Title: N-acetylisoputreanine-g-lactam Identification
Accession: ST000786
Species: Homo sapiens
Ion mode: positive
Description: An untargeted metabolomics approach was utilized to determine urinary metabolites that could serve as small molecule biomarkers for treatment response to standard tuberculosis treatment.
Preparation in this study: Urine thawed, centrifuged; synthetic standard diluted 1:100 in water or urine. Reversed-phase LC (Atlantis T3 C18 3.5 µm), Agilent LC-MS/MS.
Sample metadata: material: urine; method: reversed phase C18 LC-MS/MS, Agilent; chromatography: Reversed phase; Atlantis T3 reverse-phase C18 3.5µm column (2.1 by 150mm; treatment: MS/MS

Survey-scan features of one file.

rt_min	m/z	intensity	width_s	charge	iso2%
34.50	285.221	1.1e4	10	-	-
34.50	488.305	1.1e4	13	-	-
34.50	764.416	1.0e4	8	1	16
34.57	472.268	1.5e4	7	1	-
34.59	320.197	1.3e4	14	-	-
34.59	303.182	1.0e4	4	-	-
34.61	412.293	1.6e4	9	-	-
34.62	631.373	9.9e3	9	1	19
34.65	642.366	1.2e4	9	1	-
34.66	566.376	3.3e4	8	1	15
34.66	291.237	1.5e4	8	1	-
34.67	489.256	3.2e4	11	1	-
34.67	273.224	2.6e4	9	1	-
34.67	255.212	1.6e4	7	1	-
34.68	431.252	1.6e4	7	-	-
34.71	529.318	7.0e4	10	1	8
34.71	319.196	4.8e4	8	-	-
34.72	436.312	5.1e4	8	1	9
34.75	571.328	1.5e4	9	1	19
34.75	587.327	9.9e3	15	-	-
34.77	344.197	1.5e4	7	-	-
34.80	237.153	3.3e4	7	1	-
34.82	386.206	5.9e4	8	1	-
34.82	460.267	1.6e4	9	1	-
34.82	129.127	1.2e4	5	-	-
34.83	503.270	2.0e4	7	-	-
34.83	267.199	1.6e4	9	1	-
34.83	249.188	1.2e4	9	-	-
34.86	263.204	2.5e4	8	1	-
34.86	479.259	1.0e4	4	-	-
34.89	368.196	1.8e4	11	-	-
34.93	950.559	1.7e4	6	1	20
34.93	993.564	1.3e4	6	-	-
